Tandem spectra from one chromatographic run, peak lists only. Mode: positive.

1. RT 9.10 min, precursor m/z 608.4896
133.0881/3
309.2873/100
310.2910/23
311.2936/3

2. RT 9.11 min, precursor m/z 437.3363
437.3357/100

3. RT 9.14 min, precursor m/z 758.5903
184.0779/100
185.0813/6
597.5049/26
598.5081/10
599.5050/2
758.5920/11

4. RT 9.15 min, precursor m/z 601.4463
297.2885/2
311.3012/5
365.1154/5
601.4459/100

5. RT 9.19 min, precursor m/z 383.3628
81.0721/11
109.1035/100
110.1067/11

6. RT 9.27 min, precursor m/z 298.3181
84.0829/1
88.0761/1
102.0939/6
116.1093/2
256.2702/19
257.2725/4
298.3180/100

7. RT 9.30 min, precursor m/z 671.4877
89.0624/2
125.0033/2
133.0885/3
184.0783/51
313.2865/3
365.1172/3
488.4502/2
575.5181/6
576.5234/3
671.4863/100

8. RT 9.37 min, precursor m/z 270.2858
79.0553/3
93.0723/4
105.0716/4
119.0898/12
121.1060/5
145.1036/5
185.1396/4
252.2681/4
270.2865/100

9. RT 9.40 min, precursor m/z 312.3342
88.0778/11
242.2922/1
310.3160/1
312.3341/100

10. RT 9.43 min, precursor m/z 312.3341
88.0776/14
310.3213/14
312.3337/100

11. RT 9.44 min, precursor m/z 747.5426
89.0622/1
133.0900/2
184.0779/10
283.0270/5
311.3029/2
312.3037/3
467.4244/2
603.5491/7
604.5543/3
747.5433/100

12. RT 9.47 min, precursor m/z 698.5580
133.0886/8
177.1150/4
184.0779/33
185.0805/4
311.3025/100
312.3049/27
313.3103/5
681.5267/3
695.5266/4
698.5643/3

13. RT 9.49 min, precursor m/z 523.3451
184.0739/3
290.1581/9
291.1689/100
292.1724/20
306.1923/93
307.1972/28
308.2013/3
327.2666/3
405.2724/3
521.3560/13

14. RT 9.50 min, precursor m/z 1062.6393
152.0745/7
220.0419/14
430.1215/4
466.1427/9
597.5023/100
598.5056/43
599.5086/8
816.5374/17
817.5397/9
1062.6384/9

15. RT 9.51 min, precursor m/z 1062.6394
152.0736/6
220.0413/15
250.0534/4
466.1434/6
597.5020/100
598.5052/42
599.5080/9
816.5363/15
817.5392/8
1062.6376/6

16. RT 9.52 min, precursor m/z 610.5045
133.0865/4
311.3011/100
312.3048/20
467.4243/7
468.4226/3
593.4791/2
607.4336/3

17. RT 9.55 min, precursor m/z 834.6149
184.0772/53
236.2426/92
237.2464/16
264.2750/72
474.4763/24
492.4899/100
493.4933/38
573.5010/53
574.5044/19
816.6028/15

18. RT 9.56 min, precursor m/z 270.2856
69.0711/5
70.0677/8
83.0872/5
84.0825/16
97.1016/7
116.9838/5
160.9790/5
177.0103/5
252.2768/25
270.2857/100

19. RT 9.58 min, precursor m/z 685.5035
89.0596/2
133.0878/2
184.0776/30
263.2484/1
337.3175/1
338.3251/2
339.3314/1
543.4545/3
683.4597/1
685.5020/100

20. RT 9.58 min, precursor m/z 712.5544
248.2434/18
260.2426/100
261.2480/25
278.2540/19
514.4730/12
532.4852/28
533.4932/11
573.5040/67
574.5068/24
575.5180/16

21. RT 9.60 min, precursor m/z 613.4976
109.1026/12
135.1192/11
147.1198/11
149.1350/9
259.2126/12
261.2263/24
335.2659/40
337.2812/13
595.4844/17
613.4977/100

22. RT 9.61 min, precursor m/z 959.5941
147.1036/1
335.2679/2
336.2717/2
337.2802/1
365.1122/1
614.5074/1
681.3600/5
682.3729/2
797.5425/1
959.5945/100

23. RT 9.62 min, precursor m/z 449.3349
339.2972/4
449.3345/100

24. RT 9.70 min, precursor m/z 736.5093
93.0716/3
121.1037/7
135.1206/4
184.0764/3
261.2273/7
304.2710/8
335.2661/7
595.4863/100
596.4894/45
597.4929/10

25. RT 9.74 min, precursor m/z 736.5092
121.1039/9
133.0893/10
184.0779/9
261.2261/8
304.2691/7
575.5142/11
576.5217/6
595.4864/100
596.4909/39
597.4935/9

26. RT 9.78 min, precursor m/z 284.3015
69.0726/2
70.0676/4
83.0879/3
84.0826/9
95.0887/2
97.1037/3
98.0999/3
266.2909/13
267.2945/3
284.3015/100

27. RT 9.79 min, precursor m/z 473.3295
249.0730/18
250.0772/3
305.1374/54
306.1399/11
361.2015/100
362.2049/24
363.2082/3
417.2653/19
418.2684/6
473.3272/3

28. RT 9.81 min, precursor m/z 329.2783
86.0972/8
125.0016/17
184.0773/100
185.0836/4
236.2425/41
237.2439/3
264.2758/29
265.2775/6
326.3510/20
327.3538/42

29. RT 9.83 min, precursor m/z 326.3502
74.0622/5
86.0981/2
125.0016/4
184.0775/23
236.2414/6
264.2738/6
284.2994/16
285.3004/3
324.3321/4
326.3496/100

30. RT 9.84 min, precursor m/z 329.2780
82.0656/3
86.0979/11
125.0012/36
184.0776/100
185.0824/5
236.2427/50
237.2477/10
264.2744/27
326.3471/4
327.3523/17

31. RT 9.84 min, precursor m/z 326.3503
84.0843/3
125.0012/5
184.0774/26
236.2429/12
264.2752/7
266.2860/3
284.3016/100
285.3033/19
324.3351/9
326.3495/24

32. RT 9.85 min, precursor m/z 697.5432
133.0894/10
146.9844/27
184.0773/22
492.4937/5
514.4732/100
515.4761/36
638.4684/91
639.4695/40
640.4762/8
697.5413/49

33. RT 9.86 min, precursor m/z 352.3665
83.0751/12
100.0773/24
310.3517/4
350.3493/10
352.3643/100

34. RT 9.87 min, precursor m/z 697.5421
133.0876/10
146.9849/21
184.0776/26
514.4720/100
515.4747/41
557.4709/12
638.4681/91
639.4735/33
694.5448/18
697.5407/42

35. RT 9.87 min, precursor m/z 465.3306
99.0819/9
127.1125/15
299.2281/34
300.2299/6
321.2097/15
327.2589/56
328.2619/12
349.2428/11
350.2416/8
465.3286/100

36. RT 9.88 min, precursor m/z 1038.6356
152.0737/5
220.0415/15
250.0525/4
466.1417/8
573.5012/100
574.5048/41
575.5055/9
792.5359/18
793.5391/9
1038.6359/8

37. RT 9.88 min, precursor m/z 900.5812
133.0882/9
147.1048/6
184.0764/22
220.0412/11
304.0852/7
465.3277/6
597.5023/100
598.5043/43
599.5162/12
897.6432/8

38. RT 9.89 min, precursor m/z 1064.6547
152.0736/4
220.0417/14
448.1318/4
466.1432/7
599.5176/100
600.5209/42
601.5235/9
818.5526/17
819.5561/9
1064.6548/7

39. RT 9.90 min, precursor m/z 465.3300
99.0823/12
155.1466/24
271.1945/28
278.2955/9
299.2279/9
327.2601/73
328.2650/15
349.2423/16
355.2936/9
465.3294/100

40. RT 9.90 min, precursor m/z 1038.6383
152.0737/3
220.0413/15
250.0524/4
466.1415/8
573.5011/100
574.5032/42
575.5072/8
792.5365/19
793.5393/10
1038.6375/9

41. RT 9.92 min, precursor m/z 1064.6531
152.0739/4
220.0414/14
250.0526/3
466.1422/7
599.5173/100
600.5206/43
601.5232/8
818.5522/18
819.5554/9
1064.6533/7

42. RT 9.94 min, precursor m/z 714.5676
250.2587/11
262.2585/100
263.2615/21
280.2693/14
504.4902/7
516.4891/24
517.4933/9
534.5000/19
535.5025/8
696.5569/8

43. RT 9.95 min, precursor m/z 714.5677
250.2581/11
262.2584/100
263.2614/19
280.2692/14
504.4901/6
516.4891/21
517.4926/8
534.5003/16
535.5027/6
696.5574/6

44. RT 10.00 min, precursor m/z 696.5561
184.0766/12
250.2579/11
262.2576/100
263.2609/18
264.2731/23
280.2676/14
514.4697/8
516.4863/14
518.5010/17
597.4997/15

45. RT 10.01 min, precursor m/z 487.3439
244.1690/4
263.0872/15
264.0914/5
319.1520/48
320.1545/11
375.2158/100
376.2207/32
431.2793/26
432.2828/8
487.3428/8

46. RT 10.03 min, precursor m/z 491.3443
135.1184/10
155.1437/15
271.1977/10
297.2094/21
299.2293/11
320.1528/9
381.3076/28
382.3127/9
403.2904/9
491.3451/100

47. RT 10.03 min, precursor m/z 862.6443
252.2736/8
264.2741/100
265.2766/19
282.2855/17
502.5098/15
520.5193/86
521.5229/29
522.5271/7
844.6315/17
845.6354/8

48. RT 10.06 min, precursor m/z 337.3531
95.0865/13
109.1038/12
125.0016/12
184.0761/100
185.0771/8
236.2422/42
264.2731/36
265.2814/5
319.3453/6
337.3485/23

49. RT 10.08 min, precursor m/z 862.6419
252.2733/8
264.2735/100
265.2762/20
282.2841/16
502.5084/15
503.5110/7
520.5193/82
521.5219/31
844.6301/16
845.6343/9

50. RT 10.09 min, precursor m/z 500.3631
119.0876/14
121.1028/10
133.1036/13
145.1032/10
157.1046/9
175.1508/10
213.1662/10
244.1370/22
269.2309/24
500.3623/100

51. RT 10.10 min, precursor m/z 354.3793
130.1246/7
184.0768/4
284.3004/25
354.3787/100

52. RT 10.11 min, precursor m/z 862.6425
252.2730/8
264.2736/100
265.2766/20
282.2845/16
502.5083/16
503.5108/6
520.5189/77
521.5226/29
844.6320/15
845.6366/7

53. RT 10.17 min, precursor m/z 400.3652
103.0550/8
130.0660/32
147.1217/4
148.0775/50
149.0842/9
397.4673/6
398.3454/6
400.3663/100

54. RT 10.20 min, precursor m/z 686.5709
184.0765/11
238.2587/9
250.2577/100
251.2610/18
264.2744/15
268.2683/15
488.4918/7
506.5029/17
507.5102/6
668.5607/6

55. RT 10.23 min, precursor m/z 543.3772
99.0827/4
121.1030/3
243.1633/15
265.1452/11
405.3024/11
427.2919/5
433.3392/16
434.3432/4
455.3202/7
543.3771/100

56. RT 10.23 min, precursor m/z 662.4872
183.1772/9
184.0764/59
257.2163/6
265.2577/9
339.2970/4
521.4662/100
522.4701/42
523.4717/7
659.4568/10
660.4555/3

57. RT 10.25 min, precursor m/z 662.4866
95.0844/3
135.1179/3
183.1781/10
184.0760/50
265.2578/4
521.4651/100
522.4676/36
523.4707/6
659.4620/14
660.4612/5

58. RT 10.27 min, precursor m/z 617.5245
337.2790/75
339.2951/20
455.9951/21
476.0011/25
477.9991/38
540.0160/100
558.0278/32
599.5122/27
615.4354/53
617.5240/91

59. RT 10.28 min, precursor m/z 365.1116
172.1715/5
200.2029/19
228.2362/8
320.3367/25
321.3411/10
362.3446/4
365.1115/100

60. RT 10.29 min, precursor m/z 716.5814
236.2419/18
252.2723/24
264.2725/100
265.2768/24
282.2845/17
506.5003/12
518.5015/37
519.5085/14
520.5168/13
536.5135/22

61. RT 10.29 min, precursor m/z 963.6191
133.0840/3
327.2589/4
349.2386/6
493.3595/96
494.3613/29
495.3625/5
618.5927/4
620.6107/6
683.3629/4
963.6180/100

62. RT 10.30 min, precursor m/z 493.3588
109.1022/3
127.1132/27
128.1159/3
327.2582/71
328.2623/17
329.2659/4
349.2415/32
350.2455/5
482.3532/4
493.3581/100

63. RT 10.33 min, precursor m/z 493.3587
127.1135/15
155.1455/9
299.2270/16
321.2090/7
327.2585/39
328.2624/10
349.2408/12
355.2901/21
377.2725/6
493.3588/100

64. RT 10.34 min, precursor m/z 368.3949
88.0778/2
97.1039/1
102.0925/2
135.1189/1
144.1402/22
145.1439/3
312.3386/1
366.1164/1
366.3779/1
368.3956/100

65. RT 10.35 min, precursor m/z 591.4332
265.1836/3
293.2139/21
299.2260/6
321.2085/3
419.2859/8
481.3964/3
503.3772/11
504.3778/4
589.4174/3
591.4340/100

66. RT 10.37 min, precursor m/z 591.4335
118.0886/12
124.0927/7
265.1813/7
293.2134/9
299.2276/13
321.2433/7
475.3519/9
503.3777/13
589.4267/5
591.4349/100

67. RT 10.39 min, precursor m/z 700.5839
184.0761/83
252.2726/11
264.2727/100
265.2756/22
282.2827/15
502.5070/7
520.5192/18
521.5186/9
559.4811/6
682.5738/10

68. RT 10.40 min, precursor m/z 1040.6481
220.0403/15
250.0499/4
448.1285/3
466.1401/7
575.5134/100
576.5169/39
577.5204/8
794.5463/22
795.5498/11
1040.6449/7

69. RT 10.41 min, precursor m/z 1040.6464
220.0404/16
250.0516/4
448.1303/3
466.1402/6
575.5142/100
576.5173/39
577.5208/8
794.5467/20
795.5520/10
1040.6505/6

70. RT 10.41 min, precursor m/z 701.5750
184.0761/100
185.0788/5
252.2729/5
264.2725/53
265.2761/11
282.2833/8
502.5069/4
520.5186/10
559.4812/9
682.5711/5

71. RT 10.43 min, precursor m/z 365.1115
116.1089/5
347.1055/6
365.1108/100

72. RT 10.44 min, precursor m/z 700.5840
184.0758/24
252.2729/10
264.2726/100
265.2758/19
282.2835/14
502.5070/7
520.5171/18
521.5215/7
682.5731/10
683.5779/4

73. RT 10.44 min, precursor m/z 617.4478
299.2276/11
319.2300/23
445.2977/8
455.9950/7
475.9986/7
477.9961/13
529.3954/11
540.0148/36
558.0257/13
617.4497/100

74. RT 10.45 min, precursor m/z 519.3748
252.2733/8
264.2723/76
265.2748/12
282.2866/16
299.2271/9
325.2443/9
381.3060/9
409.3405/14
431.3234/8
519.3729/100

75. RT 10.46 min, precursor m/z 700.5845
184.0761/7
252.2724/10
264.2727/100
265.2760/21
282.2838/15
502.5066/6
520.5179/16
521.5212/6
682.5729/8
683.5770/4

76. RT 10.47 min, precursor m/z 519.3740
155.1450/11
252.2731/9
264.2728/77
265.2762/12
282.2855/12
299.2236/18
321.2122/7
325.2406/6
409.3368/27
519.3763/100

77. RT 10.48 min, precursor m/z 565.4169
155.0699/13
155.1446/9
271.1961/13
282.2837/8
365.2346/13
411.3549/39
412.3555/9
433.3361/26
563.4031/14
565.4168/100

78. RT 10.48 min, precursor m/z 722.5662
89.0614/2
133.0877/6
184.0765/18
264.2680/2
309.2844/2
335.2682/2
539.5351/2
585.4913/3
719.4935/2
722.5657/100

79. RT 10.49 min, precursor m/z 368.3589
280.3039/5
282.3188/100
283.3233/14
326.3497/33
366.1140/18
368.3593/6

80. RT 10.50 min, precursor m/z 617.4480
299.2264/11
319.2292/22
320.2326/6
445.3028/9
476.0016/7
477.9978/12
529.3973/13
540.0131/35
558.0268/11
617.4494/100

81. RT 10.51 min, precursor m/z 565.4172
153.0576/14
215.1302/10
282.2876/18
285.2490/10
309.1734/12
310.3126/10
411.3555/38
433.3366/26
563.4008/50
565.4183/100

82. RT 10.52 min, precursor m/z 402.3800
105.0710/6
119.0870/3
132.0816/14
133.0829/7
150.0932/98
151.0972/12
402.3803/100

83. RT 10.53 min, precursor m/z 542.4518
95.0865/13
127.1132/15
243.1641/100
265.1457/18
407.3217/67
408.3195/19
429.3064/24
435.3559/51
436.3632/31
457.3271/13

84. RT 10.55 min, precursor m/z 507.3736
95.0889/7
127.1135/9
313.2425/13
327.2578/12
341.2731/9
349.2410/7
369.3058/17
370.3095/7
505.3943/6
507.3745/100

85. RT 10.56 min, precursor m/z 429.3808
137.0975/9
149.0971/19
163.1147/17
165.0941/100
166.0947/10
177.0928/18
191.1093/10
205.1253/12
427.3475/15
429.3751/15

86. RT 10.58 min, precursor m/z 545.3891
99.0808/6
109.1021/7
243.1644/17
265.1460/5
285.2072/6
313.2769/6
407.3232/11
435.3551/13
543.4232/7
545.3903/100

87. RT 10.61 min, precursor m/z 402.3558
108.0579/8
136.0534/30
137.0609/100
138.0686/49
150.0674/33
163.0761/14
177.0927/75
191.1112/11
400.3647/20
402.3551/70

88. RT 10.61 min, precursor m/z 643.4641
155.1433/3
273.1908/4
317.2134/31
318.2184/6
327.2563/5
471.3136/8
472.3277/4
527.3776/14
528.3819/7
643.4651/100

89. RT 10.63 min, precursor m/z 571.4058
127.1126/9
271.1956/24
293.1780/11
405.3049/10
406.3071/5
427.2890/9
461.3693/19
462.3730/6
483.3501/8
571.4064/100

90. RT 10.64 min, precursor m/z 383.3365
95.0861/14
130.1249/19
135.1187/14
149.0999/10
161.0995/13
175.1115/18
177.1293/10
247.2439/15
312.3302/9
383.3359/100

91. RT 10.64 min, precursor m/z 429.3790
149.0960/14
163.1134/13
165.0923/100
166.0977/12
167.0717/9
177.0935/15
191.1102/16
205.1252/16
219.1401/8
429.3792/14

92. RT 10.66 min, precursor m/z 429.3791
149.0997/14
151.0766/11
163.1142/14
165.0936/100
167.0721/25
177.0931/17
191.1099/19
205.1247/19
219.1421/11
429.3773/23

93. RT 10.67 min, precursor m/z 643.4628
289.1768/5
317.2139/19
327.2597/5
443.2825/7
471.3177/5
527.3846/5
555.4136/9
556.4086/5
641.4459/5
643.4647/100

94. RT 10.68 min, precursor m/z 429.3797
149.0985/10
151.0765/16
163.1150/15
165.0931/100
166.0976/11
167.0718/31
177.0939/21
191.1094/20
205.1250/20
429.3784/15

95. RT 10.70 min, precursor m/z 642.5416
155.1456/53
271.1929/37
289.1837/41
317.2109/62
327.2581/100
489.4030/73
511.3865/72
555.4031/53
639.4156/93
640.4282/58

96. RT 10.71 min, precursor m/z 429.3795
149.0986/17
151.0766/19
163.1130/20
165.0926/100
167.0722/41
177.0928/20
191.1091/19
205.1255/22
219.1401/14
429.3805/20

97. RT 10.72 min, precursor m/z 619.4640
299.2256/8
321.2452/15
393.9767/7
447.3150/9
476.0006/8
477.9962/14
531.4105/10
540.0145/41
558.0258/14
619.4640/100

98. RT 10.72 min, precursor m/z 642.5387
95.0869/34
227.2064/49
289.1814/100
317.2093/45
327.2522/46
355.2911/37
415.2563/39
555.4183/36
639.4205/98
640.4241/78

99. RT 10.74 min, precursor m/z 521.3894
127.1130/19
155.1437/10
327.2583/30
328.2589/6
349.2393/11
355.2898/46
356.2925/11
377.2722/17
378.2756/6
521.3890/100

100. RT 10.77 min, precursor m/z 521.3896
127.1131/11
155.1444/16
327.2587/32
328.2607/9
349.2402/13
355.2895/18
377.2715/8
383.3213/18
405.3041/6
521.3895/100

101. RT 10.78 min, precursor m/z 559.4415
99.0809/21
127.1133/20
155.1449/35
183.1760/12
299.2242/37
327.2570/100
328.2600/16
355.2896/41
383.3214/77
384.3238/15

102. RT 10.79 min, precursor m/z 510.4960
224.2399/12
236.2406/86
237.2434/17
252.2725/12
254.2511/14
264.2723/100
265.2758/22
282.2832/18
283.2859/4
492.4828/4

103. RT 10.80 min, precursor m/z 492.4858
224.2390/13
236.2409/100
237.2440/22
252.2724/15
254.2506/15
264.2722/96
265.2759/21
282.2840/18
283.2868/5
482.3494/6

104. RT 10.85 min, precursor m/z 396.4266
88.0746/1
102.0932/1
144.1389/1
172.1729/10
173.1748/2
200.2031/2
228.2378/1
256.2699/1
284.3002/6
396.4269/100

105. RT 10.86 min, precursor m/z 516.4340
99.0826/15
239.2408/12
243.1617/100
244.1663/15
262.2539/35
383.3208/67
384.3268/15
411.3557/75
412.3571/19
433.3366/13

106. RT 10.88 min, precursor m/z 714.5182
95.0861/3
195.0904/5
239.2404/4
304.2686/4
331.1935/6
335.2623/3
573.4988/100
574.5013/44
575.5065/7
714.5087/6

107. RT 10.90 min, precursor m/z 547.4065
99.0811/4
243.1626/21
265.1454/7
409.3379/11
410.3413/5
431.3219/5
437.3705/19
438.3763/6
459.3516/8
547.4061/100

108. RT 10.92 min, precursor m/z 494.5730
242.2908/5
478.5077/4
482.3491/28
483.3561/12
484.3603/3
494.5750/100

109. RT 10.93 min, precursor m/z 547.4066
99.0821/4
243.1627/11
244.1641/3
265.1457/5
271.1953/3
409.3365/11
437.3712/12
438.3673/4
459.3495/4
547.4060/100

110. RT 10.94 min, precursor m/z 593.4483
155.0682/8
243.1666/8
271.1930/10
337.2028/8
365.2314/5
439.3849/17
440.3874/11
461.3663/23
462.3719/7
593.4492/100

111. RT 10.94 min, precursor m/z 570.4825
127.1137/29
271.1947/100
272.2013/12
293.1748/15
407.3211/50
408.3270/14
429.3047/16
463.3857/56
464.3890/11
485.3683/11

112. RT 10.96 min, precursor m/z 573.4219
127.1130/10
207.1052/6
271.1932/19
293.1766/7
407.3219/6
429.3036/6
463.3836/11
464.3907/6
485.3671/8
573.4222/100

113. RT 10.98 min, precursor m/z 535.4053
207.1079/7
262.2611/5
282.2847/8
313.2433/5
327.2575/10
341.2758/12
369.3062/6
397.3391/12
425.3697/10
535.4060/100

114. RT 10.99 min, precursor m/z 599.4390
127.1122/6
299.2265/19
300.2275/4
321.2090/5
433.3421/8
455.3224/5
461.3736/14
465.3962/6
483.3551/8
599.4393/100

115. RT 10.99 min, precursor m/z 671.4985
184.0734/8
317.2129/21
319.2309/4
337.2788/8
355.2903/6
499.3484/6
527.3837/4
555.4084/6
669.4803/5
671.4975/100

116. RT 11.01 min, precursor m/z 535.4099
165.0939/8
207.1064/41
208.1095/11
282.2867/7
335.2265/7
341.2723/6
397.3396/15
411.3548/6
425.3728/8
535.4089/100

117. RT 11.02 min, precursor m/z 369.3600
107.0890/22
109.1029/44
119.0882/24
133.1056/26
135.1198/36
147.1192/100
149.1360/30
161.1355/66
175.1527/20
369.3589/67

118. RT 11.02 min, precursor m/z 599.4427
155.1465/3
299.2286/15
321.2118/6
327.2617/3
405.3051/4
427.2923/6
489.4052/13
490.4081/5
511.3851/8
599.4418/100

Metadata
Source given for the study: food metagenome
Acquired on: maXis
Study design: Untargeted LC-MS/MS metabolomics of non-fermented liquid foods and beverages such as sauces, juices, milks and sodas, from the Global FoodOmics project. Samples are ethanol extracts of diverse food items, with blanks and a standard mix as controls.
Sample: method: C18 RP-UHPLC, positive mode, maXis Impact; extract: ethanol; material: Infant_formula_NFS
Project: GFOP - Food - Plate8 normalLQ
